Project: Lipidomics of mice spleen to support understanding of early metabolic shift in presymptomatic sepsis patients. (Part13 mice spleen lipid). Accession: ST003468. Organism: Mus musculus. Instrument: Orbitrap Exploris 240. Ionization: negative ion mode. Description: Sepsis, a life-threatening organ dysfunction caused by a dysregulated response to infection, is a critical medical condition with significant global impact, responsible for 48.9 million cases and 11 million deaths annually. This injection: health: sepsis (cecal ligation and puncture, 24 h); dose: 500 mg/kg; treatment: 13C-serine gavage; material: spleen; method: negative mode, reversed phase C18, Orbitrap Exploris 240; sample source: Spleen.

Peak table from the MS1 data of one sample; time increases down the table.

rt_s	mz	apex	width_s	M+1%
78	616.362	4.3e5	5	37
78	229.921	1.2e5	29	-
79	347.259	2.0e5	5	34
79	229.874	1.5e5	18	-
79	489.259	1.4e5	4	-
80	460.283	1.4e5	3	-
80	568.352	1.1e5	5	-
80	511.962	9.6e5	7	38
80	256.955	8.8e5	34	-
80	562.012	7.6e5	3	37
80	563.069	6.7e5	4	37
80	587.960	5.8e5	3	37
80	579.063	5.6e5	3	35
80	436.059	4.8e5	3	25
80	499.072	4.4e5	3	36
80	426.031	3.8e5	4	33
80	581.997	2.8e5	4	-
80	597.988	2.5e5	3	56
80	463.095	2.5e5	3	-
80	519.998	2.4e5	10	-
80	571.971	2.3e5	5	46
80	582.996	1.8e5	3	-
80	591.954	1.8e5	3	77
80	346.018	1.6e5	25	-
80	592.021	1.5e5	4	58
80	818.180	1.3e5	3	-
80	742.182	1.2e5	3	-
80	551.070	1.2e5	3	53
81	493.242	4.1e5	26	27
81	670.288	4.0e5	4	28
81	221.025	4.0e5	30	10
81	608.318	3.4e5	5	31
81	341.049	3.3e5	20	14
81	298.047	3.1e5	7	-
81	299.043	1.9e5	6	-
81	738.276	1.7e5	4	40
81	204.974	1.6e5	19	-
81	446.088	1.5e5	3	-
81	526.091	1.1e5	3	-
82	515.956	2.5e5	6	-
82	480.309	2.2e5	5	29
82	254.957	1.2e5	17	-
82	528.309	7.0e5	5	30
82	549.017	2.1e5	4	-
82	228.960	1.3e5	18	-
83	581.958	6.3e5	3	42
83	591.986	3.0e5	2	-
83	493.133	2.3e5	3	-
83	571.929	2.1e5	3	60
84	645.073	4.4e5	6	-
84	447.064	3.9e5	5	37
84	902.132	2.5e5	3	89
84	225.008	2.2e5	5	-
84	703.347	2.0e5	4	-
84	572.384	1.9e5	5	-
84	620.016	1.8e5	6	-
84	607.008	1.5e5	3	-
85	627.067	8.2e5	5	43
85	224.027	7.3e5	4	-
85	203.087	6.6e5	5	-
85	594.014	6.6e5	6	47
85	621.092	6.1e5	6	55
85	225.025	6.1e5	3	-
85	551.086	6.0e5	5	23
85	497.092	5.7e5	3	42
85	567.350	4.9e5	5	-
85	549.090	4.4e5	5	38
85	593.097	4.1e5	5	35
85	604.043	3.6e5	5	50
85	487.112	3.6e5	3	52
85	620.093	2.7e5	5	-
85	203.074	2.6e5	5	-
85	624.955	2.3e5	5	-
85	201.071	1.9e5	3	-
85	649.988	1.9e5	4	-
85	561.041	1.9e5	3	-
85	641.377	1.9e5	4	-
85	1438.274	1.8e5	3	105
85	663.997	1.8e5	6	59
85	1035.134	1.7e5	3	-
85	629.988	1.6e5	5	-
85	623.029	1.4e5	5	-
85	592.361	1.3e5	3	-
85	1021.158	1.3e5	4	-
85	630.990	1.2e5	5	-
85	551.013	1.2e5	5	-
85	1037.132	1.2e5	4	-
85	882.276	1.1e5	4	-
86	463.095	8.6e5	3	39
86	656.020	6.6e5	5	55
86	240.059	5.9e5	4	14
86	241.056	5.8e5	4	-
86	583.985	4.3e5	6	40
86	509.100	4.0e5	3	35
86	590.041	3.6e5	3	61
86	974.154	3.1e5	4	68
86	544.038	2.7e5	4	41
86	507.121	1.9e5	4	-
86	688.039	1.7e5	6	43
86	640.017	1.6e5	5	-
86	556.304	5.3e5	3	-
86	619.016	4.3e5	6	-
86	674.026	2.9e5	6	36
86	646.073	2.9e5	5	57
86	631.986	2.0e5	4	-
86	787.319	1.4e5	5	-
86	634.334	1.4e5	8	-
86	635.001	1.2e5	5	-
86	621.014	1.2e5	5	-
87	608.988	6.2e5	6	39
87	623.954	5.9e5	5	-
87	621.957	4.7e5	5	56
88	625.952	2.4e5	6	55
88	590.066	1.3e5	3	-
89	485.338	6.1e5	4	25
89	524.299	3.0e5	5	-
90	678.978	6.7e5	4	24
90	677.981	1.8e5	4	-
90	608.251	1.2e5	3	24
90	346.018	1.3e5	32	-
91	563.033	8.3e5	5	42
91	462.080	8.3e5	4	18
91	591.986	3.1e5	3	42
91	447.064	2.6e5	4	-
91	225.008	2.4e5	4	-
91	417.207	2.4e5	3	22
91	466.074	2.3e5	4	29
91	430.096	1.3e5	3	-
91	436.132	1.2e5	4	25
92	581.958	5.3e5	5	44
92	592.362	2.0e5	5	40
92	637.053	1.9e5	4	52
92	571.929	1.7e5	5	40
92	609.060	1.6e5	3	59
93	627.981	1.3e5	3	50
94	655.062	3.6e5	5	48
94	673.987	1.8e5	4	45
94	663.958	1.2e5	5	59
99	219.175	2.9e5	5	18
101	683.057	4.8e5	4	55
101	567.088	2.9e5	4	44
101	691.953	2.8e5	4	50
101	701.982	1.2e5	4	45
102	462.299	5.6e5	5	28
103	205.840	3.3e5	30	-
103	637.053	1.5e5	7	47
103	209.834	1.2e5	30	-
104	533.041	1.3e5	3	33
104	257.819	1.7e5	31	-
106	636.031	1.2e5	9	-
106	568.362	1.5e5	5	-
106	232.764	1.3e5	37	-
107	596.009	4.1e5	9	41
108	221.842	4.2e5	31	-
108	255.822	1.7e5	31	-
108	506.050	1.5e5	4	38
108	229.874	1.4e5	31	-
108	228.960	1.1e5	30	-
108	481.969	7.7e5	4	31
108	502.027	6.7e5	4	33
108	445.079	5.0e5	4	31
108	207.837	3.4e5	31	-
108	440.027	2.4e5	4	44
108	541.980	2.1e5	5	39
108	523.056	1.9e5	4	32
108	485.963	1.8e5	4	30
108	606.038	1.7e5	10	44
108	440.119	1.5e5	3	-
108	516.079	1.2e5	4	-
108	552.009	1.2e5	4	44
108	531.952	1.2e5	4	34
108	471.941	1.1e5	4	35
108	487.126	1.1e5	4	29
109	219.845	6.7e5	31	-
109	626.002	3.1e5	9	50
109	367.185	2.2e5	4	29
110	607.077	4.1e5	5	47
110	563.069	2.9e5	5	48
110	581.994	2.3e5	5	48
110	447.062	1.4e5	5	30
112	217.866	1.8e5	30	-
113	655.977	1.9e5	8	58
114	204.974	1.7e5	31	-
115	636.349	2.2e5	5	27
115	698.320	1.8e5	5	45
115	502.137	1.3e5	31	-
116	341.049	3.0e5	32	14
116	261.892	1.4e5	29	-
116	229.921	1.3e5	30	-
116	215.868	2.7e5	31	-
116	225.897	1.1e5	32	-
118	596.009	4.2e5	5	41
118	577.085	7.2e5	6	37
118	637.052	3.0e5	4	49
118	585.981	2.1e5	7	54
119	367.184	2.2e5	5	-
119	321.904	1.5e5	40	-
119	695.976	9.1e5	4	-
119	658.004	5.2e5	6	40
119	594.378	3.3e5	3	-
120	720.011	9.3e5	6	58
120	561.132	8.6e5	4	48
120	701.086	8.5e5	5	56
120	623.108	4.8e5	5	49
120	667.116	4.0e5	5	58
120	548.297	3.4e5	5	-
120	371.066	3.3e5	4	-
120	299.026	2.9e5	5	-
120	1183.172	2.4e5	3	65
120	1158.170	2.0e5	3	-
120	701.968	2.0e5	3	-
120	694.110	1.8e5	5	-
120	738.016	1.8e5	5	62
120	707.018	1.8e5	6	-
120	560.134	1.6e5	5	-
120	518.834	1.1e5	6	-
121	203.087	8.6e5	5	-
121	683.004	7.2e5	5	42
121	695.109	6.1e5	5	71
121	607.137	5.9e5	5	-
121	664.060	5.7e5	4	69
121	608.137	4.3e5	4	-
121	719.091	3.8e5	6	58
121	203.074	2.6e5	5	-
121	201.071	2.6e5	5	-
121	1123.194	2.6e5	5	-
121	705.011	2.0e5	5	-
121	704.007	1.7e5	5	-
121	714.035	1.6e5	7	-
121	616.118	1.6e5	4	-
121	606.141	1.5e5	3	-
121	665.155	1.5e5	4	-
121	359.083	1.2e5	3	-
121	956.298	1.1e5	6	-
121	668.033	5.5e5	6	44
121	693.035	4.2e5	7	48
121	696.978	4.1e5	5	-
121	575.107	3.7e5	5	43
121	635.059	2.8e5	5	-
121	748.044	2.7e5	5	42
121	693.135	2.3e5	6	-
121	615.119	2.2e5	4	-
121	618.057	2.1e5	5	49
121	706.008	1.7e5	4	-
121	709.020	1.6e5	6	-
121	743.134	1.6e5	7	-
121	617.117	1.6e5	6	-
121	625.030	1.6e5	5	-
121	762.058	1.5e5	8	-
122	730.040	4.6e5	6	59
122	933.337	3.9e5	3	67
122	610.267	3.0e5	4	-
122	952.263	2.5e5	3	82
122	681.024	1.7e5	5	-
122	365.884	1.1e5	12	-
123	889.369	5.2e5	3	65
123	488.074	2.8e5	3	-
123	678.062	2.8e5	6	58
123	490.072	2.1e5	3	-
123	963.293	1.9e5	3	-
123	456.161	1.5e5	3	-
123	489.207	1.5e5	3	-
123	678.254	1.3e5	4	-
123	649.089	1.2e5	5	-
123	704.084	1.2e5	3	-
123	464.163	4.7e5	4	28
123	445.239	4.6e5	3	-
123	523.062	4.4e5	4	48
123	474.192	2.6e5	4	-
125	727.104	1.6e5	4	42
125	712.028	1.4e5	5	52
125	702.000	1.2e5	4	-
125	506.325	1.1e5	3	20
126	255.822	1.4e5	5	-
126	204.974	1.1e5	4	-
127	210.950	7.2e5	7	-
127	219.845	5.3e5	5	-
127	221.842	3.7e5	5	-
127	577.084	3.3e5	3	40
127	207.837	2.7e5	4	-
127	341.049	2.5e5	5	12
127	596.009	1.9e5	4	-
127	585.981	1.4e5	3	-
127	257.819	1.3e5	5	-
127	598.007	1.2e5	4	48
127	229.874	1.2e5	7	-
127	232.764	1.1e5	6	-
127	299.002	2.1e5	7	-
127	215.868	2.0e5	5	-
127	261.892	1.3e5	5	-
127	217.866	1.3e5	6	-
127	502.137	1.2e5	7	-
128	494.105	6.4e5	3	24
128	513.118	2.5e5	3	-
128	515.115	2.1e5	2	-
128	452.139	2.0e5	3	22
128	477.141	1.9e5	3	-
128	517.241	1.3e5	4	-
128	489.246	1.2e5	3	-
129	458.128	3.1e5	3	-
129	671.099	3.1e5	3	-
129	523.061	2.8e5	4	40
129	672.100	2.2e5	3	64
129	371.066	7.8e5	8	28
129	464.163	6.2e5	8	32
129	595.101	5.1e5	5	49
129	801.399	2.3e5	6	-
129	802.094	1.2e5	6	-
130	417.244	7.4e5	6	21
130	507.121	6.8e5	8	41
130	474.192	6.1e5	5	27
130	429.195	5.3e5	4	30
130	604.150	3.9e5	5	35
130	672.137	3.7e5	6	26
130	495.221	3.5e5	8	29
130	683.504	3.4e5	4	46
130	291.200	3.2e5	4	21
130	429.266	3.1e5	7	21
130	434.872	2.4e5	24	-
130	542.179	2.1e5	6	34
130	513.226	2.1e5	6	23
130	353.200	1.8e5	4	-
130	575.196	1.4e5	6	33
130	724.458	1.2e5	3	-
131	339.200	8.1e5	5	19
131	297.153	6.9e5	5	18
131	752.510	6.2e5	4	40
131	265.148	4.5e5	5	13
131	735.520	4.4e5	4	42
131	277.184	4.2e5	5	22
131	365.246	2.8e5	4	19
131	787.426	2.3e5	4	42
131	293.179	2.3e5	4	24
131	309.174	2.1e5	4	12
131	305.215	2.0e5	4	26
131	785.426	1.8e5	4	71
131	320.886	1.8e5	8	-
131	751.514	1.7e5	4	-
131	310.870	1.7e5	8	-
131	1358.056	1.5e5	3	79
131	734.107	1.5e5	5	32
131	643.184	1.4e5	4	37
131	784.426	1.4e5	3	-
131	375.275	1.4e5	5	-
131	997.809	1.4e5	3	45
131	734.523	1.2e5	3	-
131	638.834	1.2e5	13	-
131	725.493	1.2e5	4	-
131	248.900	2.2e5	8	-
131	224.027	1.5e5	8	-
131	740.124	1.4e5	5	29
131	373.045	1.2e5	8	41
133	803.397	3.2e5	6	-
133	805.395	2.1e5	6	64
133	802.400	1.9e5	6	-
133	703.474	1.7e5	3	44
133	437.099	1.5e5	3	-
133	439.096	1.3e5	3	-
133	297.047	1.2e5	8	-
134	458.128	4.7e5	4	18
134	465.207	2.9e5	4	25
134	452.139	2.6e5	5	-
134	203.087	2.5e5	7	-
134	300.026	2.4e5	3	-
134	477.141	2.3e5	3	29
134	301.023	1.8e5	3	-
134	859.346	1.4e5	3	52
134	561.054	1.4e5	3	-
134	433.191	1.2e5	3	-
134	635.076	9.1e5	4	51
134	494.105	5.7e5	5	27
134	466.071	3.1e5	3	21
134	584.078	3.1e5	4	44
134	464.074	2.7e5	4	26
134	666.005	2.4e5	3	37
134	513.117	2.1e5	4	27
134	474.103	1.8e5	4	-
134	432.161	1.7e5	4	37
134	489.246	1.6e5	5	-
134	717.104	1.5e5	4	68
134	476.100	1.5e5	3	-
134	515.190	1.4e5	3	32
134	207.976	1.4e5	18	-
135	655.976	3.3e5	4	57
135	517.241	1.5e5	5	27
136	637.049	4.9e5	4	48
136	785.092	4.5e5	3	73
136	493.242	3.5e5	7	27
136	707.076	2.2e5	4	71
136	734.095	2.2e5	3	70
136	346.018	1.3e5	7	-
136	502.137	1.2e5	7	-
136	225.897	1.2e5	9	-
136	447.064	7.5e5	5	36
136	299.002	2.4e5	6	-
136	645.947	1.5e5	4	51
136	816.021	1.4e5	3	70
136	573.090	1.2e5	4	46
137	210.950	7.3e5	8	-
137	651.105	7.1e5	5	-
